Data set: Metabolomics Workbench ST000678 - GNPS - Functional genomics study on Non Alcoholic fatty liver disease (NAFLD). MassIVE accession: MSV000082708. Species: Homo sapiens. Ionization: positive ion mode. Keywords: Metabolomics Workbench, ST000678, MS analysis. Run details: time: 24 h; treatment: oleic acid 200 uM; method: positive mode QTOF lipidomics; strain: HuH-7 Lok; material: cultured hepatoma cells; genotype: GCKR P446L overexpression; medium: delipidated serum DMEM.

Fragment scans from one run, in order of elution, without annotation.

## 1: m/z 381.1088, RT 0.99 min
59.0634: 12;
69.0476: 14;
102.1291: 108;
103.1311: 32;
105.0698: 8;
133.0625: 26;
210.1758: 14;
227.2129: 15;
239.1314: 92;
251.0405: 23;
252.0456: 12;
260.9530: 50;
279.9270: 8;
280.1570: 29;
299.1573: 38;
299.1887: 17;
321.1351: 88;
321.1873: 9;
321.2407: 15;
323.2560: 13;
340.2135: 14;
346.2447: 18;
363.2182: 14;
363.2774: 38;
364.1643: 9;
364.2632: 42;
364.2971: 12;
381.1128: 1000

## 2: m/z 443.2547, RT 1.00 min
59.0624: 347;
101.1071: 7;
119.0871: 100;
135.0767: 13;
182.9873: 7;
200.0014: 8;
263.1204: 17;
264.1295: 17;
266.2243: 8;
296.0901: 8;
301.1389: 22;
305.2249: 13;
305.2413: 8;
323.2205: 8;
338.9522: 7;
338.9995: 16;
349.2662: 20;
366.3012: 9;
383.0036: 7;
384.3180: 9;
398.1939: 40;
398.2159: 20;
408.2569: 11;
408.3004: 15;
425.3441: 8;
426.2499: 13;
443.2562: 1000

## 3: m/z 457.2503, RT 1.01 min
57.0730: 11;
59.0626: 105;
71.0880: 14;
88.1130: 25;
99.0069: 8;
113.1312: 17;
119.0852: 24;
133.1033: 13;
135.0789: 9;
161.1308: 46;
180.9789: 96;
198.9910: 89;
311.1134: 76;
337.2055: 30;
397.1231: 13;
397.2076: 10;
398.2095: 7;
423.2408: 150;
439.3516: 10;
440.2669: 365;
457.2466: 1000

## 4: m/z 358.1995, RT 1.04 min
59.0622: 41;
88.1120: 29;
91.0556: 72;
98.9730: 50;
149.0235: 121;
167.0825: 29;
173.1352: 37;
196.9173: 68;
205.0874: 79;
228.0880: 37;
229.0325: 29;
239.0735: 38;
256.9641: 806;
274.9710: 35;
281.2466: 23;
297.9940: 60;
298.1717: 36;
300.2849: 27;
300.3027: 42;
313.1462: 241;
323.2621: 44;
323.2823: 42;
339.9908: 26;
341.0944: 839;
341.1674: 56;
341.2255: 79;
341.2759: 61;
358.2030: 1000

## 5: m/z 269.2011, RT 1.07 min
100.9880: 22;
118.0662: 36;
119.0772: 34;
121.0994: 23;
123.1187: 33;
169.0872: 56;
183.0923: 61;
184.0985: 22;
211.1225: 667;
226.1445: 1000;
227.1516: 39;
233.2182: 22;
251.2101: 48;
252.1515: 34;
269.2009: 692

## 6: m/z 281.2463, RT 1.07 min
57.0723: 21;
65.0404: 21;
93.0389: 24;
95.0858: 20;
107.0863: 21;
121.0278: 56;
122.0284: 24;
122.0381: 20;
123.0327: 49;
127.0834: 25;
135.0806: 25;
149.0224: 547;
150.0258: 873;
151.0278: 1000;
197.1003: 20;
205.0853: 39;
206.0873: 84;
207.0915: 230;
245.2223: 27;
263.1547: 21;
263.2395: 34;
281.2494: 94

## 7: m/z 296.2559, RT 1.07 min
121.0276: 23;
149.0229: 1000;
205.0855: 169;
279.1582: 233;
296.2561: 127

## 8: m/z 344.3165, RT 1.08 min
98.9823: 48;
107.0904: 33;
157.1023: 57;
174.9899: 57;
185.1416: 32;
215.0235: 86;
225.0134: 39;
242.9882: 59;
251.0042: 78;
255.2317: 493;
267.2328: 37;
277.2151: 83;
295.2287: 231;
302.1418: 32;
303.1476: 41;
309.2217: 37;
309.2427: 63;
326.0412: 57;
326.2395: 57;
326.2604: 33;
327.0033: 89;
327.0183: 70;
327.0768: 1000;
327.1701: 52;
327.2096: 71;
327.2518: 81;
327.2905: 55;
344.3153: 660

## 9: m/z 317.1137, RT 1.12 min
57.0740: 7;
68.0601: 7;
71.0868: 13;
81.0715: 9;
98.9776: 11;
109.1005: 13;
125.1289: 6;
128.1127: 8;
133.0983: 9;
136.1255: 7;
137.1358: 6;
138.0961: 12;
141.1259: 11;
151.1073: 7;
173.1716: 7;
180.1461: 9;
230.2404: 6;
230.2554: 6;
236.2425: 10;
246.2272: 25;
254.2553: 10;
256.9611: 113;
264.2403: 68;
271.2039: 9;
281.2475: 50;
282.2503: 280;
300.2597: 162;
317.1154: 1000

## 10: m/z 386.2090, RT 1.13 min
57.0738: 41;
74.1008: 35;
88.1145: 52;
119.0844: 67;
133.0680: 25;
133.0992: 27;
145.1032: 37;
157.0999: 43;
159.0794: 154;
173.1324: 113;
187.1127: 33;
193.1577: 38;
201.1287: 35;
215.1424: 343;
219.1382: 158;
228.1934: 26;
313.1207: 1000;
327.0854: 44;
327.2609: 33;
333.2499: 25;
351.1847: 45;
351.3100: 68;
368.1908: 35;
368.3208: 31;
369.1201: 62;
369.1878: 481;
369.3216: 29;
386.2104: 685

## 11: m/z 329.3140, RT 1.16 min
98.9840: 99;
149.0220: 20;
174.9961: 58;
196.1376: 26;
211.2043: 22;
251.0021: 32;
252.9949: 28;
268.2637: 1000;
270.1567: 33;
311.2541: 53;
313.1646: 23;
329.3139: 481

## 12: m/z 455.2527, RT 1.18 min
59.0627: 443;
86.0725: 10;
88.1127: 32;
228.2312: 32;
335.1602: 30;
395.1878: 12;
402.3163: 25;
402.3374: 10;
410.3215: 10;
414.2637: 28;
420.3243: 33;
438.2228: 21;
438.3430: 42;
455.2558: 1000

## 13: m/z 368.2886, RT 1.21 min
67.0546: 33;
79.0542: 34;
81.0701: 39;
88.1126: 121;
89.1142: 34;
91.0566: 35;
97.1019: 36;
107.0859: 34;
133.0640: 42;
141.1285: 53;
149.0280: 39;
175.1560: 58;
179.1418: 46;
207.1752: 39;
211.1661: 44;
228.1918: 33;
241.1760: 39;
249.1890: 60;
251.1953: 35;
274.2782: 39;
276.2216: 47;
287.2745: 67;
305.2774: 73;
315.2682: 56;
332.2976: 89;
333.2798: 990;
350.3024: 1000;
351.2862: 507

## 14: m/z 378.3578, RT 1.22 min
83.0853: 30;
88.1128: 887;
95.0843: 24;
100.1100: 270;
129.0181: 69;
137.0980: 29;
139.0031: 39;
145.1194: 40;
185.0773: 140;
229.1055: 25;
248.9767: 26;
249.1292: 40;
255.9714: 40;
256.9662: 211;
257.9686: 306;
259.1511: 267;
262.0421: 81;
273.9160: 28;
279.0993: 42;
337.2067: 77;
337.2346: 31;
343.2381: 31;
343.2538: 116;
360.2859: 48;
361.1665: 32;
361.2264: 232;
361.2975: 230;
378.3521: 1000

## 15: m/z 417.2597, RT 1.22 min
97.0646: 25;
107.0923: 14;
119.0865: 35;
121.1001: 28;
145.0922: 16;
149.0961: 18;
175.1434: 22;
177.1233: 38;
185.1319: 15;
187.1048: 15;
199.1494: 19;
215.1467: 29;
269.1957: 15;
323.2736: 16;
335.1284: 58;
336.3237: 54;
354.3384: 17;
357.2284: 15;
363.3048: 28;
372.3367: 26;
372.3509: 40;
381.3121: 177;
399.3206: 128;
400.1956: 15;
400.2154: 19;
400.2381: 15;
400.2499: 64;
417.2592: 1000

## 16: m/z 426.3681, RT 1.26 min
59.0626: 221;
88.1131: 15;
91.0601: 6;
133.0624: 44;
134.0693: 22;
135.0789: 8;
141.0855: 7;
233.1178: 10;
259.1391: 8;
265.1824: 11;
283.9765: 6;
291.1544: 7;
291.1676: 8;
292.1662: 56;
349.2628: 12;
366.0864: 16;
385.1716: 39;
390.2939: 33;
391.2774: 16;
391.2983: 10;
391.3249: 13;
408.2751: 10;
409.2596: 10;
409.2887: 5;
409.3481: 10;
409.3610: 7;
417.8071: 10;
426.3668: 1000

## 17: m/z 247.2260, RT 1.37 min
59.0600: 61;
71.0911: 134;
85.1023: 37;
89.0637: 169;
104.9945: 244;
107.0729: 582;
124.0784: 44;
130.0547: 181;
145.0151: 48;
147.0704: 48;
157.1099: 100;
188.0854: 164;
212.1176: 116;
212.1332: 347;
229.1869: 241;
229.2414: 181;
247.2226: 1000

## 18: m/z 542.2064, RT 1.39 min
89.0578: 18;
133.0849: 14;
147.1176: 12;
161.9898: 9;
161.9997: 12;
177.1143: 12;
215.1406: 16;
223.0492: 54;
241.0600: 13;
265.1624: 8;
271.2075: 38;
279.1131: 27;
283.2704: 10;
297.1220: 29;
308.0080: 23;
327.2083: 8;
335.1719: 40;
353.1848: 49;
354.0495: 28;
371.2303: 40;
384.0444: 17;
430.0768: 49;
440.0965: 11;
483.2457: 43;
486.1405: 129;
496.1577: 8;
525.3988: 61;
542.2057: 1000

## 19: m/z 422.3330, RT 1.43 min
59.0614: 91;
59.0699: 48;
209.1180: 40;
211.2024: 30;
223.1314: 304;
236.1562: 43;
239.1433: 86;
264.1415: 45;
279.1534: 82;
294.1386: 48;
335.1756: 38;
362.1460: 40;
363.1324: 53;
363.2973: 53;
376.3004: 149;
377.2873: 41;
387.2664: 55;
387.3222: 62;
390.2812: 55;
390.2937: 62;
390.3120: 138;
404.2736: 494;
405.1702: 42;
405.2389: 201;
405.2687: 169;
405.3084: 153;
405.3360: 91;
422.3378: 1000

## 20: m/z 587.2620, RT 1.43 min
271.1931: 11;
353.1837: 12;
486.1339: 15;
542.2077: 509;
587.2592: 1000

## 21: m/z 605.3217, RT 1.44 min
59.0644: 41;
184.0694: 8;
327.2348: 10;
378.2873: 6;
392.3154: 6;
414.2988: 7;
425.1508: 13;
441.0825: 7;
545.0647: 9;
545.2360: 8;
545.2816: 11;
545.3157: 37;
547.2714: 8;
564.1574: 18;
564.1884: 203;
603.4998: 25;
605.3207: 1000

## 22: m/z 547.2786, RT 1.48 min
59.0634: 71;
89.0607: 34;
119.0840: 110;
125.0013: 35;
133.0841: 76;
134.0893: 28;
165.0892: 33;
166.0950: 29;
177.1128: 68;
184.0718: 813;
185.0763: 200;
210.1179: 24;
247.2045: 66;
248.2089: 114;
279.1652: 26;
291.2336: 79;
292.2363: 97;
335.2575: 48;
336.2691: 43;
360.2014: 37;
383.1457: 52;
403.2292: 97;
404.2353: 135;
413.2051: 39;
529.3593: 101;
530.3751: 1000;
547.2744: 728

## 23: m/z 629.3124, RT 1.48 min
88.0733: 5;
88.1128: 147;
301.1351: 8;
351.0943: 21;
509.1082: 9;
544.3237: 10;
556.2612: 7;
612.3234: 8;
612.4443: 31;
629.3113: 1000

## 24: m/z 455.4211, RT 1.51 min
59.0639: 124;
88.0779: 15;
88.1130: 374;
89.0589: 34;
89.1184: 11;
128.9583: 14;
133.0828: 40;
177.1389: 21;
224.1949: 12;
314.2661: 46;
314.2963: 11;
350.3022: 243;
350.3236: 18;
368.3245: 8;
395.1776: 47;
395.2155: 16;
414.1426: 49;
414.2639: 57;
437.3372: 50;
437.3615: 33;
438.3491: 133;
455.4188: 1000

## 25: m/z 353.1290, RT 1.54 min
57.0693: 8;
59.0618: 33;
74.0987: 32;
75.1013: 14;
83.0839: 10;
85.0444: 37;
121.0690: 36;
123.1138: 9;
127.0847: 33;
133.0649: 80;
156.0997: 13;
160.0400: 7;
161.0934: 7;
170.1041: 14;
203.1372: 31;
227.1244: 8;
252.1525: 13;
252.1803: 77;
308.2933: 28;
311.1760: 95;
335.2990: 59;
336.2391: 30;
336.2811: 40;
336.3181: 49;
353.1328: 1000

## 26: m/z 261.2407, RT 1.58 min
57.0767: 36;
89.0631: 45;
98.9751: 1000;
99.9766: 330;
99.9853: 96;
102.9678: 73;
107.0864: 50;
137.0918: 28;
139.0730: 57;
139.9974: 157;
140.0068: 371;
140.9996: 200;
141.0155: 57;
141.0306: 57;
142.0305: 172;
158.9935: 349;
159.0324: 477;
159.0849: 61;
160.0007: 305;
160.0346: 259;
200.9726: 137;
201.0241: 444;
201.0431: 205;
201.0658: 154;
220.0562: 215;
243.0635: 75;
244.1220: 38;
261.2401: 409

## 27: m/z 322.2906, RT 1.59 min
88.1154: 26;
89.0597: 87;
104.9886: 44;
133.0814: 40;
151.0961: 351;
151.1204: 40;
177.1257: 38;
196.1057: 20;
197.0999: 40;
199.1758: 41;
201.9677: 20;
202.9699: 20;
227.1782: 43;
239.1436: 78;
239.1593: 55;
262.2234: 47;
262.9776: 93;
263.1590: 47;
269.2198: 82;
287.1475: 36;
287.2300: 24;
305.2694: 1000

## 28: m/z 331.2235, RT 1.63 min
59.0635: 12;
88.1149: 13;
91.0556: 78;
92.0588: 34;
98.9846: 39;
122.0326: 14;
133.0623: 7;
149.0231: 109;
150.0241: 80;
150.0437: 15;
150.1371: 8;
171.1158: 30;
176.9877: 25;
205.0879: 33;
206.0871: 66;
250.0669: 10;
253.0016: 10;
254.1906: 10;
254.2299: 15;
259.1642: 15;
271.0410: 10;
296.2765: 16;
313.2256: 11;
313.2618: 27;
313.2795: 16;
314.1442: 203;
314.2656: 11;
331.2242: 1000

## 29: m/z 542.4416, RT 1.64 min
59.0619: 10;
215.1274: 58;
223.0489: 11;
265.1653: 9;
282.2762: 6;
283.2545: 76;
283.2748: 53;
297.2637: 10;
301.1394: 23;
345.2112: 11;
482.2747: 17;
486.1517: 6;
507.3235: 9;
511.7839: 9;
524.4352: 9;
525.3439: 9;
525.3649: 13;
540.6996: 13;
542.4407: 1000

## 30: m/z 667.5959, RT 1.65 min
184.0709: 52;
185.0828: 22;
252.2642: 41;
282.2775: 793;
300.2890: 592;
339.2827: 20;
367.1956: 21;
368.3237: 45;
391.2943: 16;
391.3111: 27;
502.2291: 18;
522.3532: 44;
569.3401: 20;
591.5132: 53;
609.3878: 30;
609.4645: 57;
609.5173: 88;
609.5504: 20;
649.4193: 21;
649.5038: 28;
658.9750: 21;
667.5902: 1000
